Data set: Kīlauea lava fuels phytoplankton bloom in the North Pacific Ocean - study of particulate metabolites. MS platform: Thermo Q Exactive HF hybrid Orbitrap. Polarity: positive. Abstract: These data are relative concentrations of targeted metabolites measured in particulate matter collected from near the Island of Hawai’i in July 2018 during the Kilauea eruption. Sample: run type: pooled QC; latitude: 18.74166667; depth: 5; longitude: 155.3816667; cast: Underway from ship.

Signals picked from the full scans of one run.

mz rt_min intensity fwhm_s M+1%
119.0858 1.17 1.1e5 18 -
116.9722 1.17 9.3e4 104 -
287.1714 1.17 8.5e4 3 -
105.0339 1.17 4.5e4 10 -
172.9963 1.17 4.4e4 11 -
200.1645 1.17 7.8e4 3 -
247.1289 1.17 6.7e4 5 -
200.9910 1.17 4.8e4 2 -
158.1540 1.17 3.8e4 4 -
113.0170 1.17 3.3e4 2 -
203.1391 1.18 4.9e5 4 8
131.9299 1.18 1.6e5 79 -
143.0703 1.18 7.9e4 84 -
260.1606 1.18 3.7e5 5 -
149.9404 1.18 2.7e5 94 -
313.1758 1.18 1.7e5 3 -
101.0714 1.18 4.8e4 15 -
107.9508 1.18 4.5e4 42 -
160.0968 1.18 4.2e4 4 -
213.2831 1.18 3.5e4 1 -
148.9771 1.19 6.3e5 155 -
130.9666 1.19 3.4e5 157 -
151.9374 1.19 8.7e4 66 -
125.9612 1.19 5.7e4 30 -
100.5104 1.20 1.2e5 57 -
141.0545 1.20 4.4e4 10 -
176.9521 1.20 4.0e4 40 -
177.9482 1.20 3.7e4 15 -
167.1430 1.20 3.3e4 6 -
233.1496 1.20 2.2e5 5 -
182.0673 1.21 6.5e5 3 -
99.5127 1.21 2.8e5 106 -
114.9718 1.21 2.4e5 152 -
195.9588 1.21 1.6e5 39 -
180.0516 1.21 1.3e5 3 -
198.0622 1.21 1.1e5 3 -
156.1019 1.21 6.2e4 4 -
153.9934 1.21 3.9e4 7 -
204.0492 1.21 3.3e4 2 -
90.9482 1.21 1.1e5 75 -
